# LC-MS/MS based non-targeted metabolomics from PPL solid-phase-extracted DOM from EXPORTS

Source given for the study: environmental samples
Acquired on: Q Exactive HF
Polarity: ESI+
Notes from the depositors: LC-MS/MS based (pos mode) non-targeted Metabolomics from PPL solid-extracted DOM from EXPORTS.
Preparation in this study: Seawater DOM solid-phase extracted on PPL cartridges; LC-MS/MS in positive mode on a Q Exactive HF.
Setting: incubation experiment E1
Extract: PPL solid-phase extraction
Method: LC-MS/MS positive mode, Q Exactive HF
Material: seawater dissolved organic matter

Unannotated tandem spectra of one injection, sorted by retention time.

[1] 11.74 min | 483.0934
74.097 : 40 | 80.949 : 195 | 89.060 : 48 | 152.825 : 40 | 357.147 : 1000 | 380.966 : 40 | 398.174 : 55 | 442.300 : 114

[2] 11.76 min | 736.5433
57.071 : 121 | 74.097 : 1000 | 383.141 : 33 | 439.203 : 60 | 495.266 : 100 | 551.328 : 52 | 607.392 : 36

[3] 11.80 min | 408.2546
57.070 : 72 | 74.097 : 1000 | 216.942 : 447 | 335.167 : 173

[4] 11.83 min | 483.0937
58.893 : 31 | 62.983 : 32 | 80.948 : 141 | 90.977 : 36 | 135.852 : 30 | 137.116 : 31 | 208.241 : 35 | 216.908 : 81 |
216.934 : 159 | 303.333 : 68 | 357.147 : 1000 | 398.174 : 38 | 442.297 : 41

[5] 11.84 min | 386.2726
57.071 : 216 | 74.097 : 1000 | 116.012 : 35 | 199.245 : 41

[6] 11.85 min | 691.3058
74.097 : 321 | 160.893 : 34 | 229.013 : 30 | 357.147 : 1000 | 398.174 : 40 | 691.307 : 73

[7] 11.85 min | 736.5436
57.071 : 113 | 74.097 : 1000 | 303.337 : 39 | 357.148 : 91 | 383.140 : 51 | 439.204 : 57 | 495.265 : 114 | 551.328 : 66 |
607.392 : 43

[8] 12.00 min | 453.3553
90.950 : 47 | 143.011 : 48 | 199.215 : 45 | 245.055 : 58 | 303.311 : 57 | 385.181 : 79 | 407.351 : 74 | 453.355 : 1000

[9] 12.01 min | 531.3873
59.042 : 66 | 80.948 : 115 | 357.146 : 294 | 531.388 : 1000

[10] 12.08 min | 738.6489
57.071 : 53 | 74.097 : 313 | 82.070 : 54 | 82.075 : 57 | 90.986 : 42 | 109.946 : 38 | 127.013 : 44 | 149.913 : 42 |
303.343 : 104 | 336.168 : 49 | 457.377 : 724 | 738.649 : 1000

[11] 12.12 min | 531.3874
74.097 : 48 | 80.949 : 124 | 145.897 : 44 | 185.095 : 42 | 357.149 : 323 | 531.388 : 1000

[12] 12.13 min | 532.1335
62.982 : 49 | 74.097 : 129 | 129.988 : 101 | 303.327 : 39 | 357.147 : 1000 | 452.883 : 36

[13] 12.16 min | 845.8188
74.097 : 266 | 210.185 : 1000 | 227.212 : 261 | 474.430 : 50 | 491.456 : 85

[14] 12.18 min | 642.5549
74.097 : 44 | 86.878 : 28 | 237.158 : 319 | 317.306 : 33 | 357.147 : 29 | 361.283 : 398 | 371.156 : 29 | 376.430 : 35 |
426.246 : 35 | 642.555 : 1000

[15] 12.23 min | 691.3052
74.097 : 216 | 303.330 : 40 | 357.147 : 1000 | 691.299 : 90

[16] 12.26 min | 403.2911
74.097 : 1000 | 80.948 : 220 | 81.090 : 41 | 82.945 : 112 | 87.954 : 46 | 90.977 : 64 | 150.922 : 49 | 183.162 : 96 |
185.159 : 59 | 321.318 : 55

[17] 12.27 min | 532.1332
62.982 : 62 | 74.097 : 180 | 129.987 : 72 | 282.832 : 48 | 320.266 : 39 | 357.147 : 1000 | 359.056 : 41 | 398.172 : 45

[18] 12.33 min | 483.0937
80.949 : 148 | 90.977 : 37 | 216.893 : 101 | 216.919 : 82 | 303.320 : 50 | 357.147 : 1000 | 357.198 : 42 | 398.176 : 48

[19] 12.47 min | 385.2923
50.989 : 52 | 74.097 : 86 | 99.965 : 55 | 101.915 : 52 | 217.259 : 52 | 303.315 : 54 | 385.293 : 1000

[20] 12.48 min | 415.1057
80.948 : 218 | 82.945 : 44 | 303.312 : 38 | 357.147 : 1000 | 398.173 : 44

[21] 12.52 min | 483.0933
62.982 : 59 | 74.097 : 62 | 80.948 : 173 | 82.945 : 65 | 90.977 : 103 | 198.965 : 58 | 357.147 : 1000 | 364.319 : 69

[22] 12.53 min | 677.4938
57.071 : 51 | 60.935 : 32 | 74.097 : 1000 | 83.084 : 32 | 194.863 : 37 | 196.815 : 34 | 217.988 : 172 | 278.703 : 35 |
357.146 : 122 | 601.867 : 38

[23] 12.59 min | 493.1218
50.917 : 30 | 74.097 : 42 | 90.977 : 47 | 133.925 : 33 | 148.925 : 37 | 256.989 : 47 | 303.321 : 31 | 357.147 : 1000 |
398.175 : 51 | 413.323 : 140

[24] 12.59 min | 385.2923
68.009 : 47 | 74.018 : 45 | 122.046 : 55 | 216.973 : 298 | 216.998 : 114 | 236.020 : 53 | 303.330 : 91 | 385.293 : 1000

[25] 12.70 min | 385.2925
57.949 : 57 | 173.220 : 57 | 259.790 : 49 | 267.949 : 54 | 300.289 : 52 | 303.311 : 64 | 303.344 : 92 | 379.827 : 56 |
385.294 : 1000

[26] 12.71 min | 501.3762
71.060 : 39 | 74.097 : 112 | 82.945 : 55 | 129.987 : 97 | 138.001 : 44 | 217.151 : 267 | 303.328 : 66 | 482.803 : 48 |
501.378 : 1000

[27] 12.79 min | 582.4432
57.071 : 71 | 74.097 : 1000 | 146.815 : 50 | 153.132 : 47 | 357.205 : 53 | 582.448 : 181

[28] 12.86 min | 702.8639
80.948 : 104 | 90.977 : 612 | 129.988 : 173 | 156.175 : 202 | 158.964 : 549 | 226.951 : 1000 | 252.812 : 55 | 259.715 : 62 |
283.298 : 60 | 303.334 : 158 | 371.163 : 443 | 373.165 : 116 | 492.585 : 66 | 693.943 : 67

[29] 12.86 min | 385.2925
142.920 : 52 | 162.981 : 50 | 189.909 : 60 | 252.930 : 52 | 385.294 : 1000

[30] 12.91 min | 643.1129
80.948 : 47 | 90.977 : 114 | 129.988 : 37 | 217.021 : 222 | 222.234 : 37 | 277.937 : 31 | 303.323 : 73 | 335.678 : 32 |
371.163 : 1000 | 371.216 : 58 | 412.188 : 39 | 439.151 : 99

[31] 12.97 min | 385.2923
57.076 : 59 | 299.952 : 60 | 385.294 : 1000

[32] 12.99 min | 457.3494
63.065 : 48 | 68.959 : 44 | 74.097 : 92 | 94.011 : 43 | 167.997 : 48 | 303.323 : 75 | 366.888 : 49 | 373.208 : 46 |
457.353 : 1000

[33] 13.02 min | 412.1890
80.949 : 134 | 82.945 : 64 | 90.977 : 99 | 217.037 : 145 | 303.315 : 32 | 371.163 : 1000 | 412.186 : 46

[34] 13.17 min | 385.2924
303.323 : 85 | 354.720 : 48 | 385.293 : 1000

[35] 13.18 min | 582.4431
53.010 : 46 | 57.071 : 73 | 74.097 : 1000 | 217.144 : 290 | 217.170 : 87 | 246.272 : 54 | 284.216 : 55 | 303.331 : 112 |
481.318 : 50 | 509.824 : 55

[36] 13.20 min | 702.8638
53.896 : 41 | 54.985 : 40 | 61.907 : 41 | 80.948 : 73 | 82.945 : 44 | 89.060 : 48 | 90.977 : 730 | 106.860 : 44 |
129.988 : 117 | 158.964 : 644 | 218.078 : 248 | 226.952 : 1000 | 265.963 : 49 | 301.116 : 51 | 303.343 : 57 | 362.926 : 66 |
371.163 : 363 | 373.162 : 61 | 564.010 : 49 | 568.777 : 45 | 616.942 : 45

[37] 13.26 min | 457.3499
125.128 : 44 | 184.890 : 50 | 216.970 : 321 | 303.332 : 109 | 431.164 : 49 | 457.353 : 1000

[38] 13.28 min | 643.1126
74.097 : 30 | 90.977 : 113 | 109.057 : 32 | 158.964 : 50 | 217.080 : 230 | 303.343 : 42 | 371.162 : 1000 | 412.185 : 50 |
439.150 : 85

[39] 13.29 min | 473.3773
57.071 : 88 | 74.097 : 1000 | 218.920 : 111

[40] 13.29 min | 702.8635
74.097 : 50 | 82.946 : 72 | 90.977 : 735 | 118.846 : 36 | 129.988 : 123 | 158.964 : 659 | 217.185 : 92 | 217.211 : 158 |
226.952 : 1000 | 303.319 : 71 | 316.267 : 39 | 371.163 : 272

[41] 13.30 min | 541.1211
71.077 : 51 | 80.948 : 75 | 89.061 : 71 | 217.252 : 370 | 279.015 : 52 | 303.324 : 113 | 310.711 : 59 | 541.122 : 1000

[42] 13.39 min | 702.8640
74.097 : 218 | 90.977 : 821 | 129.988 : 170 | 158.964 : 723 | 202.235 : 44 | 226.951 : 1000 | 311.127 : 68 | 371.163 : 385 |
633.869 : 56

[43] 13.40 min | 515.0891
90.977 : 119 | 142.939 : 248 | 311.126 : 1000 | 352.151 : 45 | 379.113 : 95

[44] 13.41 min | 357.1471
77.043 : 62 | 83.901 : 69 | 218.194 : 124 | 218.218 : 133 | 238.186 : 61 | 303.311 : 72 | 346.828 : 61 | 357.146 : 1000

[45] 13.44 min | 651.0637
74.097 : 51 | 90.977 : 205 | 142.939 : 201 | 158.965 : 42 | 219.919 : 83 | 226.950 : 35 | 311.126 : 1000 | 352.154 : 39 |
379.114 : 217 | 447.099 : 55

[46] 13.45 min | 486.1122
62.982 : 169 | 90.977 : 36 | 129.988 : 254 | 135.024 : 31 | 142.939 : 468 | 193.971 : 31 | 303.339 : 45 | 311.126 : 1000 |
332.409 : 32 | 352.151 : 55

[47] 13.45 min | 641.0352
80.949 : 189 | 90.977 : 192 | 142.938 : 221 | 269.770 : 42 | 270.985 : 45 | 311.126 : 1000 | 369.085 : 88 | 379.113 : 142 |
437.073 : 71 | 544.821 : 41 | 573.231 : 308 | 633.030 : 48

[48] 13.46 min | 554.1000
62.982 : 67 | 74.097 : 101 | 110.945 : 45 | 129.988 : 162 | 142.157 : 44 | 142.939 : 256 | 303.306 : 65 | 303.341 : 67 |
311.087 : 44 | 311.127 : 1000 | 392.968 : 53 | 418.125 : 57 | 542.017 : 43

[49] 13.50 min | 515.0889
90.977 : 113 | 142.939 : 264 | 311.126 : 1000 | 352.153 : 39 | 379.113 : 85

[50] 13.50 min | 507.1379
82.945 : 65 | 90.977 : 44 | 142.938 : 38 | 217.152 : 139 | 303.311 : 33 | 311.126 : 176 | 371.163 : 1000 | 412.187 : 32

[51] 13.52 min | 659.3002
142.938 : 160 | 311.127 : 389 | 371.163 : 1000 | 412.187 : 56 | 659.305 : 52

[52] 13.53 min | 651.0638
74.097 : 64 | 90.977 : 212 | 142.939 : 236 | 158.964 : 74 | 217.122 : 187 | 226.953 : 33 | 303.343 : 42 | 311.085 : 39 |
311.126 : 1000 | 352.153 : 47 | 379.114 : 243 | 447.099 : 61

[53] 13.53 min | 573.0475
61.896 : 44 | 80.948 : 312 | 90.977 : 276 | 142.939 : 197 | 160.826 : 46 | 270.986 : 116 | 303.303 : 50 | 303.340 : 121 |
311.127 : 1000 | 328.039 : 44 | 343.181 : 48 | 379.114 : 107 | 382.704 : 43

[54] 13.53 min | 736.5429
57.071 : 125 | 68.022 : 40 | 74.097 : 1000 | 142.159 : 47 | 142.939 : 62 | 156.025 : 38 | 257.252 : 37 | 311.127 : 156 |
312.130 : 99 | 383.136 : 37 | 402.893 : 50 | 439.202 : 75 | 495.260 : 88 | 600.274 : 51

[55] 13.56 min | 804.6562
56.919 : 48 | 74.097 : 1000 | 89.894 : 50 | 303.308 : 60 | 303.344 : 70 | 311.127 : 134 | 312.128 : 61

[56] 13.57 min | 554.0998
62.983 : 96 | 68.991 : 50 | 74.097 : 134 | 89.893 : 62 | 129.988 : 226 | 142.939 : 277 | 311.126 : 1000 | 353.177 : 56 |
481.807 : 61

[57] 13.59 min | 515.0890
90.977 : 98 | 142.939 : 274 | 311.085 : 38 | 311.126 : 1000 | 352.153 : 44 | 379.113 : 104

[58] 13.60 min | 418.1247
62.982 : 212 | 129.988 : 182 | 142.939 : 542 | 158.040 : 37 | 230.171 : 38 | 311.126 : 1000

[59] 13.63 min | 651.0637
69.886 : 33 | 74.097 : 42 | 90.977 : 176 | 142.939 : 188 | 158.964 : 96 | 220.781 : 74 | 226.950 : 47 | 311.126 : 1000 |
337.356 : 37 | 379.114 : 235 | 447.098 : 49

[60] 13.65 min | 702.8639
74.097 : 215 | 80.948 : 54 | 89.900 : 56 | 90.977 : 768 | 103.901 : 46 | 117.899 : 47 | 129.988 : 126 | 158.964 : 656 |
226.952 : 1000 | 371.161 : 238
